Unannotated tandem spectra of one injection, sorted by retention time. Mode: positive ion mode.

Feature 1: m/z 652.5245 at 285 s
320.1611 41
336.1215 691
337.1022 133
338.1206 999
339.1101 162
340.0792 51
516.9980 48
523.0535 71
589.9772 53
605.0416 55
616.7520 66
633.1308 107
634.0143 69
635.2421 760
636.2216 230

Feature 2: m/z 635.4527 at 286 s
320.0710 144
321.0893 999
322.1262 168
323.0510 90
324.0501 119
333.9847 94
336.0662 355
337.0873 273
338.0690 220
506.1026 95
536.1585 82
571.0917 328
572.1555 316
573.1422 96
573.9801 235
588.0034 139
588.9166 140
597.7690 89
598.0106 109
598.9246 92
599.9266 93
601.1505 92
601.9009 103
615.8652 86
616.1522 222
617.0385 230
618.1350 346
619.1967 317

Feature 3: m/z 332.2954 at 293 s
120.0305 50
180.0403 999
196.0051 107
198.0045 41
214.0249 188
296.1169 635
297.1180 131
314.1008 244

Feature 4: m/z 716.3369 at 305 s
354.1350 506
366.1413 47
383.1381 61
384.1290 899
385.1419 227
386.1363 81
419.9751 57
420.9524 116
424.9354 57
442.9194 78
459.9362 57
536.0277 43
548.0350 134
553.0450 94
570.9911 41
579.9814 70
593.0708 45
597.9847 65
653.1826 45
654.1575 89
678.2303 47
679.0636 42
680.1094 475
681.1500 138
696.1210 280
697.1801 108
698.1569 999
699.1195 354

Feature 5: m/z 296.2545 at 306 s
111.0874 63
113.0734 49
154.0639 147
166.0572 42
170.0246 96
177.1287 67
179.0403 52
184.0433 999
185.0419 81
195.9545 116
198.0688 91
208.0540 63
212.0074 125
222.0541 42
226.0547 52
232.0378 46
236.0765 69
247.1525 50
248.9530 58
254.1193 202
264.1031 53
265.1123 146
268.0899 77
277.0763 70
278.1281 300
279.0088 44

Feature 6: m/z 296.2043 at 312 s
109.0699 93
117.0843 82
169.0015 100
169.9950 124
177.0871 107
180.0412 102
184.0540 999
196.0105 122
198.0385 132
207.1344 100
211.9907 168
215.7491 73
222.0961 137
227.8982 122
233.1363 125
246.9680 104
248.0286 112
249.1400 85
250.0160 76
254.1112 199
259.1520 74
265.0311 161
272.2585 77
276.7721 79
277.1282 239
277.9680 168
278.1422 136
279.1902 169

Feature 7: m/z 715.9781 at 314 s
366.2134 101
367.2059 44
368.1594 999
369.1105 208
370.1169 283
382.0859 63

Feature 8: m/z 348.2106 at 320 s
110.0491 67
127.0920 58
136.9438 87
141.0034 95
142.0201 90
150.0575 81
151.0886 73
152.0316 477
166.0889 74
170.0427 492
171.0344 83
182.0312 326
183.0269 65
187.9367 83
196.0219 137
212.0444 184
212.9303 105
229.2108 99
230.0595 894
230.9950 77
250.1298 97
268.1259 86
302.0596 60
312.0681 105
328.1146 142
329.1732 168
330.0582 999
331.0650 144

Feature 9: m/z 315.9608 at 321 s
151.0022 566
167.0687 64
180.0794 199
198.0422 920
199.0639 57
200.0701 70
214.0439 155
267.0720 55
280.0947 119
296.0948 283
297.1471 114
298.0821 999

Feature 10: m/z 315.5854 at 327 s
151.0546 57
180.0902 123
182.0969 71
198.0789 352
214.0940 81
251.1344 47
269.0955 746
280.1058 49
296.1708 190
297.1970 60
298.0879 999

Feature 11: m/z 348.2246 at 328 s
140.0502 157
179.1681 135
180.0880 175
182.0765 164
203.1471 163
212.0031 645
227.0359 134
229.9938 167
250.1161 179
253.1460 231
255.0481 281
270.0536 152
284.0357 256
285.0061 132
286.0477 150
294.1095 294
301.6761 291
301.8569 396
302.1619 414
312.1130 523
316.1088 142
321.1031 173
329.2627 169
330.0150 999
330.2512 151
331.0552 215
331.2746 171
346.2394 228

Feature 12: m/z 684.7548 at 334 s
338.1297 999
346.1346 96
354.1416 665
368.0632 351
369.1280 136
370.0957 324
378.8265 85
383.0913 117
392.9553 78
410.9551 280
411.9608 96
421.0014 94
427.9632 152
438.0468 101
438.9217 82
506.9774 80
521.0459 85
522.0739 106
565.9777 135
623.0751 308
635.1492 162
648.1962 80
651.0522 83
653.0289 128
654.0482 98
664.8843 121
665.8621 119
666.1001 169

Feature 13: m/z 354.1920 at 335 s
150.9616 70
180.0846 73
193.9429 160
196.0844 47
210.0530 42
227.0891 50
236.0226 150
262.1353 118
293.0292 81
294.0291 61
295.0352 54
296.1862 41
305.1070 58
307.1024 66
310.2543 44
317.1072 85
318.0626 41
320.0631 51
322.0786 52
335.1717 156
336.1494 999
337.1047 233
340.9534 52

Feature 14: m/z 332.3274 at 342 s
167.0531 46
214.0435 180
216.0441 121
267.0465 143
285.0845 999
286.0902 352
287.1230 57
296.1172 241
313.2612 44
314.0322 112

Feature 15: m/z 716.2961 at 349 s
354.1737 999
355.1173 842
356.1382 225
382.1222 146
383.1124 220
384.1483 106
482.0110 116

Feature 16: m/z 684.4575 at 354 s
298.1205 86
311.9526 220
340.9614 91
352.0699 77
354.1044 128
362.9410 170
369.9189 106
378.9325 234
380.9386 95
384.9943 77
392.9616 120
410.9532 999
411.9484 228
420.8986 76
427.9525 840
428.9890 178
429.9208 81
437.9763 283
507.0417 126
508.0002 129
509.8047 79
509.9979 125
521.0718 195
521.9733 74
525.9907 133
539.0350 135
556.0230 203
566.0286 113

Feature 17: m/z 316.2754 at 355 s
151.0621 87
180.0749 165
182.0692 67
198.0606 426
199.0212 47
251.1160 56
269.0748 880
270.0969 164
280.1029 58
297.2255 79
298.0996 999
299.0789 161

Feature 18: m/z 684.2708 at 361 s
338.1206 365
339.1190 76
354.1300 83
368.1376 999
369.0994 208
653.0612 69

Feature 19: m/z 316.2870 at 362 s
127.1153 41
151.0461 82
153.0619 41
169.0296 48
180.0782 61
198.0441 270
269.0601 999
270.0788 145
280.0573 54
287.0900 44
297.1254 166
298.0677 768
299.2096 77

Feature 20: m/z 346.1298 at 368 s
168.0987 103
198.0132 77
227.0894 69
228.1010 185
233.0618 163
258.9882 70
270.0255 76
271.9797 163
272.9468 79
273.9643 156
286.9653 121
293.0940 69
296.1039 999
297.0632 83
301.9236 75
303.9570 141
312.9227 115
314.0922 758
315.0091 166
316.0250 65
316.8426 86
317.0044 64
326.2590 73
326.8658 182
327.1154 265
328.0288 611
329.1025 197
335.4165 128

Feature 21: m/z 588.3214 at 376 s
331.9536 659
332.9396 999
333.9297 182
370.9474 72
443.0291 167
444.0465 41
459.9693 65
461.0128 410
462.0363 95
553.1156 51

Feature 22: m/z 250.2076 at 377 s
138.0584 265
139.0822 47
150.0675 999
151.0465 96
152.0724 99
232.0736 115

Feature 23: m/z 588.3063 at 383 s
322.0070 189
331.9103 824
332.8704 983
333.9798 303
338.1082 690
414.0674 209
428.0682 195
443.0196 387
444.0555 244
459.9977 447
461.0652 999
462.0329 499
473.0875 862
474.0413 970
475.0601 583
501.1569 262
517.0923 246
531.2478 193
536.1684 252
537.9867 207
544.0759 219
546.1456 200
554.1616 590
556.1646 488
569.2643 361
570.1965 558
571.0154 379
572.0826 815

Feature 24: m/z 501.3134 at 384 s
233.0541 150
251.0879 999
252.1228 67
253.2730 53
294.9905 52
295.1832 40
375.1172 44
397.9284 49
417.2890 53
427.0842 57
431.2488 46
439.9289 70
440.9873 44
465.1783 44
466.9013 43
469.2963 54
482.0231 122
482.6569 52
483.1642 107
484.0815 58
485.2380 150
492.0548 40

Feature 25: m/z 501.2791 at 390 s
251.0945 432
281.0830 306
315.0632 136
325.1036 195
335.0502 217
342.1910 191
343.1216 345
355.0775 220
356.1099 197
357.0748 162
360.1101 165
410.2420 149
425.1940 159
431.0846 243
437.1274 293
441.2618 179
442.2904 208
454.2069 283
455.2043 201
456.2260 172
465.1978 330
466.2430 217
471.2341 216
481.0805 155
482.2960 755
483.2012 999
484.2646 618
485.1211 270

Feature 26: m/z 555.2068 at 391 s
257.1278 999
366.0672 144
394.1435 141
397.0734 259
408.4467 160
415.7749 148
429.0587 169
457.1820 145
464.2702 137
486.1560 161
487.1343 440
496.0681 183
508.1068 247
509.0352 219
510.1029 359
511.1442 210
512.2089 142
518.2053 262
520.1030 246
522.1391 135
524.1757 130
535.9785 272
536.2431 240
537.1733 614
538.1403 470
538.3197 197
539.2852 405
544.9961 228

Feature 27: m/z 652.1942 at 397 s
310.9873 145
322.0946 234
323.9705 314
324.9901 71
334.9535 112
350.9200 65
352.0442 142
353.0027 250
354.0055 140
364.8949 113
365.9829 89
366.9135 238
367.9178 312
368.9507 127
384.0128 225
392.8819 108
393.9516 75
395.9673 389
396.9473 229
415.9926 89
424.9441 79
492.9760 66
507.0324 154
523.9750 104
524.3358 65
524.9830 999
525.9022 151
619.1174 74

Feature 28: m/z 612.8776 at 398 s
180.0609 44
250.1005 115
268.1056 236
280.0754 171
298.0786 69
310.1254 152
318.0724 126
325.1390 131
328.1409 999
329.1270 82
361.0446 44
459.1556 86
477.1292 109
479.1565 57
493.1302 49
495.1181 262
496.1193 75
559.1736 52
564.1848 58
577.1643 101
593.2025 133
594.1736 62
595.2128 242
596.1163 46

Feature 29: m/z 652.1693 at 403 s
288.1352 236
323.9533 212
335.0433 181
350.0766 254
351.1534 360
352.9757 337
354.0516 275
367.9515 319
383.1321 351
383.9854 228
386.1431 243
395.9462 480
493.1133 526
494.0680 208
517.1188 283
525.0114 999
525.9338 195
533.0751 687
587.1895 725
588.1208 191
589.1272 880
590.1227 522
599.1615 219
617.1874 268
632.1844 705
633.1956 831
634.0742 261
635.1501 486

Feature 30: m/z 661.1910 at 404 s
279.8806 180
280.1340 413
288.0676 172
294.1168 196
296.0768 113
298.1143 245
325.1565 999
326.1317 117
344.0549 247
505.2061 119
523.1035 232
540.6006 160
541.0770 610
542.0002 278
576.9330 123
577.1860 204
614.1091 125
623.1559 151
624.3673 205
625.1216 509
626.1559 150
641.1531 865
641.6379 149
642.0547 309
642.3815 171
642.7757 369
643.1345 755
644.1937 161

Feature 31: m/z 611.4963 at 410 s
193.0027 95
328.0894 79
329.1683 80
346.0891 193
364.0898 114
437.1321 314
438.1285 81
443.1755 132
461.1420 170
475.1866 232
476.1321 134
479.1679 147
480.1785 115
493.1149 999
494.1100 185
494.9033 85
495.1586 138
511.1407 517
517.1300 88
546.2215 101
564.1978 295
565.2367 202
575.1423 225
576.1119 109
592.1685 107
593.1522 657
594.1765 258
595.1612 91

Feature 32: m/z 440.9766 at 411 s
241.1004 320
249.0733 74
257.0955 253
259.0975 100
265.1597 93
269.1331 68
281.1340 70
283.1522 123
285.1317 116
293.2757 72
301.2069 85
311.1889 74
325.1901 94
351.1506 431
352.1831 190
353.0239 137
369.1694 74
371.1840 75
377.1812 98
403.2458 157
405.2375 426
406.3305 116
409.1436 80
411.2666 68
421.2415 999
422.2273 363
423.2355 972
424.2762 263

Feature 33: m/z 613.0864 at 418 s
328.1474 113
450.6749 87
465.6694 999
466.1620 202
495.1534 49
534.1166 85
577.1739 271
578.2322 115
595.2003 386
596.2142 105

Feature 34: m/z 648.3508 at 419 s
310.9354 49
311.9572 45
321.9811 54
333.9501 62
334.9532 222
361.9827 109
362.9648 80
364.9860 152
389.9802 49
391.9227 999
392.9150 305
393.9438 62
488.9593 45
519.8872 46
521.0278 59

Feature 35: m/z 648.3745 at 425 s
310.8732 46
321.9587 42
333.9318 63
334.9570 189
335.9243 44
361.0053 51
361.9449 79
362.9626 81
364.9434 108
365.9539 43
391.9443 999
392.9230 250
393.9936 57
519.9993 87
521.0037 51

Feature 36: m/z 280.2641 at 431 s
153.1016 109
180.0099 999
181.0484 117
182.0786 102

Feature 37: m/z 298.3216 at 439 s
180.0501 581
181.0328 60
280.0612 999
281.0568 142

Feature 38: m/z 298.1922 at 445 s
180.0737 570
181.0621 67
279.2791 65
280.0533 999
281.0527 127

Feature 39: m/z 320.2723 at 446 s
162.0232 132
189.9841 99
272.1138 56
290.0827 999
291.0978 175

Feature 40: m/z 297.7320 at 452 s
180.0857 539
246.1056 49
247.1215 48
278.1117 126
279.0982 92
280.0280 999

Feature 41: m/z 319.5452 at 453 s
159.9731 135
161.9790 270
190.0198 824
191.0547 58
259.0020 51
272.0829 273
273.1686 45
283.1059 47
287.0414 145
288.0073 43
289.0862 146
290.0792 999
291.0872 87

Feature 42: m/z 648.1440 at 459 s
320.0404 44
332.9305 41
334.9221 180
350.1230 999
351.1245 149
360.9135 65
362.9080 41
364.9680 92
385.0467 42
388.9190 42
389.9395 69
391.9312 905
392.9251 222
393.9299 47
471.0168 54
488.9414 71
520.0103 118
521.0422 63
547.8508 64
548.0435 76

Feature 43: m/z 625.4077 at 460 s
259.1084 127
261.0479 108
266.0870 85
275.1411 51
289.1024 60
293.1175 162
321.0364 42
359.0623 68
361.1544 96
393.1621 265
394.1975 48
459.2362 99
461.1966 56
474.6693 102
475.1567 96
493.1454 999
494.1811 216
495.1414 41
575.1266 88
591.1700 240
592.2300 124
593.1286 335
594.0950 67
607.0981 71
608.1115 70

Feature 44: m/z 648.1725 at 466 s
280.9550 54
334.0054 68
334.9676 160
350.1227 157
361.9307 109
362.9105 59
364.9945 123
389.9073 49
391.9417 999
392.9281 312
393.8822 52
443.0830 60
489.0345 90
519.9724 92
521.0056 40
617.0928 76

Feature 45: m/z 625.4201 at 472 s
223.1037 52
279.0908 709
280.0762 115
311.1133 131
354.0860 50
507.0641 50
542.1447 73
589.1430 999
590.1305 320
591.1646 47

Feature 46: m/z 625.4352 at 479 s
247.0532 86
279.1325 755
280.0827 238
285.1075 72
296.0892 113
298.0988 72
311.1451 156
372.0382 70
421.1468 71
437.1169 134
475.5793 84
476.0798 81
493.1195 126
498.1690 111
507.1236 115
525.2535 139
576.1978 70
577.1963 268
588.2672 123
588.8114 129
589.1753 999
590.1288 489
591.1249 89
593.0942 77
606.2413 112
607.1362 389
608.1461 197
609.1903 161

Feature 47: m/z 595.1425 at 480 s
280.1211 58
310.1119 162
328.1429 815
329.1558 116
343.0278 52
359.1178 102
413.1554 267
414.1411 83
421.1518 55
425.2273 61
441.1636 48
443.1936 59
459.1373 209
460.1711 92
461.1788 200
462.1939 52
477.1737 622
478.1634 141
513.2466 130
523.1909 184
524.2039 87
541.2084 999
542.2002 331
559.2185 538
560.2136 199
576.2986 52
577.1477 980
578.1624 271

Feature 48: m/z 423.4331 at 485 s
156.1259 164
239.1020 163
257.0910 268
277.0768 224
281.0892 409
283.1453 191
295.1135 845
299.1095 152
302.1336 138
304.0985 643
316.0961 197
325.1534 267
327.1675 353
341.1160 261
348.1360 148
351.1098 222
353.1605 999
354.1635 231
355.2645 207
369.0644 292
377.1347 175
387.1554 144
403.7290 182
404.1928 523
404.9003 162
405.2294 942
406.2711 215
407.2318 137

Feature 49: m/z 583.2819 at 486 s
287.0837 45
298.1183 999
299.1117 172
316.1658 46
447.1597 49
448.2101 65
449.1317 393
450.1495 128
465.1171 91
547.1685 235
548.1627 72
564.1407 117
564.5115 43
565.2212 344
566.1735 122

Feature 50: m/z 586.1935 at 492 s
273.1309 999
274.1212 160
336.0835 576
337.0948 66

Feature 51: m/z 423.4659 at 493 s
227.1747 205
241.0631 73
243.0105 73
263.1772 77
265.0691 209
267.1186 141
271.1221 67
281.1307 109
283.1150 168
295.1127 76
317.1743 88
322.0159 115
323.1546 81
335.0596 72
337.2067 72
339.1674 88
351.0714 88
353.1820 173
363.2433 100
377.2907 109
387.2538 173
388.1604 116
392.2310 67
393.1973 69
404.2718 184
405.2484 999
406.1929 313
407.1860 239

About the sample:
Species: Fungi
MS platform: amaZon X
Preparation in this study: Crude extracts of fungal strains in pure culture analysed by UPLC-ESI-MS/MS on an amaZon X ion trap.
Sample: method: UPLC-ESI-MS/MS, amaZon X; material: crude extract of pure fungal culture; setting: root endosphere isolate
Title: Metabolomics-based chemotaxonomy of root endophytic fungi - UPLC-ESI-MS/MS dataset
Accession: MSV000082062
